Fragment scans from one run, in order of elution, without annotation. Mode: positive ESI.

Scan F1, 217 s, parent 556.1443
348.0861  62
349.0887  15
374.0652  85
375.0679  19
392.0761  82
393.0800  16
394.0819  4
554.1285  6
556.1439  100

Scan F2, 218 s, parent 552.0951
110.0719  6
130.0870  5
147.1137  5
159.0893  5
173.1315  4
186.1224  4
201.1231  6
215.1333  5
229.1407  5
251.1700  5
257.1343  5
289.1231  5
348.0885  57
374.0633  100
375.0779  7
381.1665  4
390.0442  28
391.0493  10
392.0746  51
393.0723  5
408.0507  10
409.0624  6
434.0833  4
445.1145  4
494.1122  7
536.1205  5
552.0952  27

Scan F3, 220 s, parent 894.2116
374.0661  7
390.0433  50
391.0458  7
408.0515  11
534.0862  9
552.0964  100
553.0987  25
554.1012  7
696.1342  6
714.1476  63
715.1514  20
716.1504  8
876.2024  9
894.2114  54

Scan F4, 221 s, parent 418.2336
120.0817  5
146.0964  4
147.0887  4
162.0903  5
166.0875  12
175.0841  5
179.0916  5
180.1021  6
193.0716  4
193.0973  63
194.0834  4
194.1035  10
195.1050  4
205.0983  19
247.1438  9
249.1590  37
250.1638  10
275.1739  4
293.1495  23
294.1570  100
295.1603  14
321.1806  5
348.0837  5
418.2327  22

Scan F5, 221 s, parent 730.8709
86.1004  12
120.0821  74
132.1037  27
152.1038  12
159.0746  36
187.0697  43
200.1000  20
201.1265  17
203.1392  17
215.1063  12
216.1084  11
219.1469  26
243.1310  16
256.1009  12
283.1636  13
295.1135  11
318.1651  12
340.6687  21
348.0901  18
362.1699  30
368.1915  13
385.2172  100
390.0410  62
391.0432  11
408.0527  18
418.2275  12
449.2195  27
449.7311  11
490.2360  14
522.7623  33
523.2598  12
552.1059  18
583.3141  21
629.8008  14
698.3501  76
699.3555  23

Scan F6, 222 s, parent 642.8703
86.0985  20
120.0778  31
125.0694  24
136.0734  45
169.1318  22
175.1155  27
181.0973  24
184.1084  32
187.1425  24
195.0775  23
199.1051  41
211.1417  42
212.1033  88
215.1409  34
227.1148  23
234.0899  38
254.1163  39
255.1433  92
268.1674  21
272.1722  37
278.1131  45
279.0965  37
294.1849  57
295.1399  100
296.1261  69
310.1133  21
312.1885  60
313.1485  52
322.1776  30
385.2571  30
408.2271  27
409.2180  26
484.2991  21
486.3114  30
599.3822  26
634.8701  27

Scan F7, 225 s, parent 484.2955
107.0500  3
109.0682  3
110.0716  14
112.1101  3
116.0661  3
120.0801  5
122.0584  3
139.1126  3
156.0785  28
165.0619  4
194.0975  3
202.0875  3
211.1059  4
214.1428  3
222.1340  3
227.1437  3
241.1534  5
242.1373  3
255.1288  3
269.1502  3
275.1876  3
288.1324  3
293.2133  4
301.1532  3
342.1469  4
357.0921  3
386.2353  3
423.2928  3
438.2971  36
439.2989  10
440.3124  7
449.2012  3
466.2928  5
481.2434  5
482.2862  7
484.3012  100

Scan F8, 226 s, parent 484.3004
110.0718  17
111.0783  3
120.0782  3
123.1142  2
127.0955  2
130.0852  2
139.0567  2
156.0777  21
159.0838  3
171.1161  2
176.1038  3
192.1342  2
209.1275  3
211.1746  3
221.0932  2
226.0779  3
229.1547  2
241.1535  21
242.1584  3
249.0940  3
255.1338  2
269.1444  2
275.1326  2
291.2099  2
293.2069  3
315.1213  3
420.2860  4
423.2835  4
438.1748  2
438.2932  39
439.2924  11
440.3118  2
466.2925  8
467.2969  2
482.2831  8
484.3013  100

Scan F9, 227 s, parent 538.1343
84.0820  4
86.0972  6
112.1149  4
126.0538  4
130.0870  5
133.0279  4
147.1108  4
156.0711  5
159.1158  5
174.0811  9
197.1270  5
212.1618  5
213.1233  21
240.0956  5
249.0957  4
259.1055  4
283.1156  6
300.2661  7
323.2368  5
337.1926  5
341.2426  8
348.0838  40
349.0933  6
349.1724  5
359.1664  4
374.0652  67
375.0726  17
392.0753  40
393.0753  12
394.0821  5
423.2090  4
423.3210  7
424.2285  4
499.3607  4
536.4423  31
538.1334  100

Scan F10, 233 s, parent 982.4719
110.0728  7
169.0967  7
187.1385  6
199.1068  16
215.1375  7
227.1031  26
229.1168  15
233.1280  7
298.1398  8
300.1321  6
356.1446  31
357.1508  7
358.1559  6
374.1510  6
387.1893  11
411.2215  9
451.2003  6
455.2153  14
472.2750  8
473.2232  100
474.2269  30
500.2638  21
501.2748  6
512.2650  7
536.2488  8
555.2815  7
668.3657  10
677.3174  6
684.3203  8
694.3224  12
695.3340  6
741.3381  7
759.3646  6
797.4028  57
798.4058  21
799.3963  8

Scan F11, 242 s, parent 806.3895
120.0792  14
175.1180  15
187.1416  16
215.1380  25
217.0815  12
219.1494  35
227.0643  23
227.1778  15
245.0770  100
246.0817  14
247.1447  36
262.1178  20
298.1407  22
310.2121  32
316.1548  18
326.1358  18
328.2218  11
344.1451  75
345.1472  25
361.1824  17
390.0428  25
408.0517  45
409.0558  11
411.2208  24
412.2191  13
439.2237  25
457.2320  15
504.2752  14
570.3149  15
650.2797  14
653.3505  22
719.3696  19
773.3443  57
773.8469  65
774.3387  39
774.8342  12

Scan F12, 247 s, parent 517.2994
84.0458  9
109.1020  9
117.0721  10
143.0826  9
147.1186  10
148.1113  11
151.1125  8
157.0986  10
170.0688  9
175.1114  9
199.1451  14
211.1454  9
215.1419  13
227.1917  8
229.1005  9
229.1532  10
242.1169  10
248.0899  9
259.1786  18
263.1437  10
277.1914  13
317.0550  10
319.2386  10
323.1987  12
337.2570  16
354.1454  9
355.2676  12
389.1323  8
420.2463  16
448.3414  9
462.2564  14
473.3157  11
489.3067  11
503.4262  13
515.2245  11
517.2966  100

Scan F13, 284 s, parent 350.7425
275.0697  6
286.0851  4
287.0698  11
302.0799  8
304.0960  11
321.0690  5
329.0681  11
330.0744  13
348.0864  100
349.0902  20

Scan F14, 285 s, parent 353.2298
259.0726  4
275.0741  7
286.0854  6
287.0698  14
288.0727  5
302.0806  9
303.0747  4
304.0982  13
305.0989  5
320.0701  4
328.0832  4
329.0681  12
330.0756  15
348.0864  100
349.0894  22
350.0941  4

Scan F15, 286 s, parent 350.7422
275.0705  7
287.0691  11
302.0795  7
304.0956  12
321.0704  8
329.0659  12
330.0759  13
338.0729  4
343.0641  7
348.0860  100
349.0894  19
350.7401  4

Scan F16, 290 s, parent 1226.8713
337.2528  8
355.2629  80
356.2653  22
373.2729  100
374.2767  28
375.2787  4
391.2840  17
392.2875  4
817.5784  5

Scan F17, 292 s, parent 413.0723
348.0844  7
360.0873  12
361.0869  4
364.0592  6
390.0428  100
390.0964  34
391.0445  24
391.1003  7
392.0419  9
413.0707  6

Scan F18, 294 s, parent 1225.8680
337.2530  7
355.2623  59
356.2657  15
373.2732  100
374.2765  21
391.2835  14

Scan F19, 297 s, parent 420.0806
95.0848  4
105.0694  5
112.0964  4
112.1102  7
131.0865  5
133.0998  5
139.0474  5
146.0943  13
147.1141  6
159.0845  7
161.1328  4
213.1643  4
216.0898  4
239.1387  4
259.1791  5
261.1927  5
283.1294  5
333.0733  13
334.0802  4
335.1475  5
348.0840  8
352.0639  5
360.0873  31
361.0908  12
364.0561  5
369.2370  5
389.0887  12
390.0435  100
391.0441  19
392.0523  11
404.1141  19
405.1275  5

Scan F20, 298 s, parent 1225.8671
337.2517  6
355.2624  87
356.2656  22
373.2727  100
374.2758  25
391.2831  62
392.2870  15
817.5807  11
818.5832  6

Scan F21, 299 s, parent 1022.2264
337.2518  10
355.2625  80
356.2654  24
373.2730  100
374.2758  26
391.2836  60
392.2871  17
817.5804  5

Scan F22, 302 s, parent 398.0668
98.9762  5
111.0439  4
121.1011  4
135.1211  4
151.9905  4
161.0969  6
168.0868  5
173.0947  6
208.0957  4
209.0619  4
217.0764  4
225.0895  5
249.0721  5
287.0723  5
320.0768  5
344.0390  4
347.0793  20
348.0857  63
349.0863  8
352.0681  12
358.0700  6
360.0835  9
364.0499  6
365.0470  9
373.0833  4
376.0816  5
388.0807  5
389.0611  4
390.0413  100
391.0443  30
392.0420  8
396.1566  5
398.0664  54

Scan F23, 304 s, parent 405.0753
347.0782  12
348.0862  43
349.0893  8
352.0718  4
353.2472  7
374.1002  11
390.0422  100
391.0466  25
402.0974  34
403.1001  6
405.0748  5

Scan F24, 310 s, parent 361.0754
302.0798  5
304.0974  6
328.0572  5
330.0719  5
348.0863  100
349.0898  16
361.0750  6

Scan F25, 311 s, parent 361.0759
302.0802  5
304.0964  7
330.0748  5
348.0861  100
349.0893  19
361.0753  4

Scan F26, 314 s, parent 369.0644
302.0812  5
304.0960  9
344.0369  4
346.0525  4
348.0861  100
349.0895  18
352.0704  6

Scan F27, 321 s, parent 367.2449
91.0626  7
108.0862  7
119.0843  6
130.0750  5
130.1291  6
135.1146  11
135.1523  6
149.0957  6
162.1060  5
165.0113  6
171.0774  6
181.1142  6
195.1320  5
203.1391  9
205.1208  8
209.1374  9
210.1184  6
229.0765  5
229.1175  7
230.1308  6
237.1293  6
259.1651  6
271.0873  6
274.0591  6
290.9484  5
300.1658  5
311.1920  6
313.1462  7
315.0464  5
323.7642  6
326.2251  5
333.2034  7
335.1738  5
348.0849  19
349.0829  7
367.2448  100

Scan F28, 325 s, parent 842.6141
339.2674  10
414.2999  100
415.3031  26
432.3100  14
433.3127  5
450.3198  7

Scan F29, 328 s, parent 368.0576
79.0550  3
93.0739  4
110.1066  3
119.0890  8
123.1126  3
127.0366  4
135.0646  4
148.0756  3
163.1154  5
171.1003  4
177.1649  3
185.1372  4
193.1198  5
197.1309  6
213.1259  4
215.9494  3
223.1457  4
249.1557  3
253.1375  4
253.1942  3
259.0818  5
284.0698  3
287.0717  12
315.2491  3
317.2172  6
324.0538  4
331.0607  4
334.0543  3
345.0503  15
346.0636  8
347.0644  7
349.0899  3
352.0794  4
354.0620  4
359.0493  9
368.0576  100

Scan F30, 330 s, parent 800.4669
355.2615  5
409.1611  100
409.2527  22
410.1641  17
410.2615  7
411.1695  8
411.2505  21
412.2567  5
413.2655  45
414.2940  29
415.2895  8
432.3056  8

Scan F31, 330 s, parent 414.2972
84.0784  11
105.0708  14
107.0868  14
111.0881  12
119.0866  22
129.0672  17
129.1024  37
130.0859  37
133.1011  21
135.1146  13
143.0823  12
145.1002  18
147.1158  20
159.1147  18
161.1332  18
186.1257  20
187.1064  13
187.1498  16
189.1609  18
199.1437  14
201.1272  20
204.1349  33
211.1447  12
211.2058  21
213.1619  16
215.1803  17
223.1675  12
229.1920  15
235.1688  12
257.1945  15
291.2387  11
294.2810  12
299.2547  15
397.3049  38
412.3136  11
414.2934  100

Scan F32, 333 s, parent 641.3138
174.0270  5
175.1480  8
181.1102  6
185.0920  5
193.0863  7
196.1025  5
198.9789  7
203.1431  6
205.1034  6
206.0782  7
227.0640  6
229.1145  8
249.2308  5
254.0957  6
271.1277  6
298.1862  5
311.1988  5
381.2992  6
384.1231  7
393.1989  6
404.2528  8
484.2697  5
486.3215  5
494.1937  6
520.2917  13
525.8083  5
544.3992  9
549.2282  11
559.2182  5
567.3066  7
569.2468  6
604.2726  6
630.3349  6
638.4932  5
639.4078  5
641.3130  100

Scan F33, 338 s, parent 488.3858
100.0798  21
117.0680  32
132.0977  29
133.1071  19
135.1171  30
150.1301  24
159.1168  23
163.1493  24
170.0831  21
175.1096  19
176.1143  18
185.1321  18
189.0976  24
201.1609  20
211.1420  23
215.1710  21
251.1437  23
258.1914  21
263.1651  24
283.2068  19
339.2633  43
373.2778  24
409.1833  26
410.1978  23
412.1963  22
427.1891  26
428.2199  20
429.2172  32
430.2068  30
447.2072  18
454.3399  18
456.3366  19
463.2202  19
486.3139  24
486.3526  38
488.3898  100

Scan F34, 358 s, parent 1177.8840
339.2678  10
357.2788  100
358.2816  43
359.2849  5
375.2887  27
376.2920  7
767.5804  5
785.5909  23
786.5944  12

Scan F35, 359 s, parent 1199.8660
413.2649  7
415.2812  100
416.2847  25
433.2919  24
434.2956  6
807.5727  20
808.5757  9

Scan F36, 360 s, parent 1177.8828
339.2677  6
357.2780  100
358.2815  25
375.2884  13
785.5907  8

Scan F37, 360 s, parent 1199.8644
413.2658  22
415.2819  100
416.2863  25
419.1835  24
433.2914  32
434.2962  7
807.5704  12
808.5762  4

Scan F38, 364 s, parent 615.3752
105.0714  6
114.0294  8
124.1197  6
137.0602  8
151.0746  12
169.0344  69
176.0721  10
185.1327  7
188.0792  6
189.0940  13
191.1024  16
204.0651  17
205.1936  13
228.9690  6
233.1993  6
243.1369  8
244.0868  6
249.1870  7
274.0837  45
275.0823  13
277.2614  6
278.2158  5
288.2063  6
293.1976  8
301.1512  6
305.0888  100
306.0885  14
317.0857  40
318.0931  12
355.1019  7
384.9845  7
401.3527  6
429.3239  5
442.3317  9
445.2886  6
579.3492  6

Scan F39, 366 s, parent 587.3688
85.0292  24
95.0884  8
97.0107  9
107.0993  7
112.0396  6
122.0244  5
130.0488  9
131.0503  5
139.0534  6
162.0080  6
192.1861  6
200.0708  9
201.0946  6
202.0557  6
236.2483  6
258.0964  6
275.1196  6
325.2186  7
342.2502  7
359.2256  5
365.2678  32
366.2736  15
392.1574  6
397.2211  6
409.0620  7
440.2860  7
449.2498  6
450.2925  6
455.2876  6
458.3301  9
459.3307  8
493.2613  6
524.6804  6
553.2659  6
569.3651  6
587.3741  100

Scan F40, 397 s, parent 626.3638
142.0328  5
152.0727  4
207.0068  7
243.0258  4
268.0502  6
286.0695  15
292.2996  73
293.3022  20
310.3083  6
390.2746  9
479.9786  5
516.3063  5
534.3228  29
535.3250  10
540.0071  5
541.0108  16
542.0158  4
623.0349  100
624.0367  27

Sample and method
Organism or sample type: Mus musculus
Instrument: impact
Health: healthy
Extract: methanol-water (1:1)
Method: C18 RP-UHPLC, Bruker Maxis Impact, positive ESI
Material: caecum tissue
Dataset: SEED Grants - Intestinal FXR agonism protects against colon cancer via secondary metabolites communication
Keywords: SEED Grants, Mouse, GNPS, Metabolomics
MassIVE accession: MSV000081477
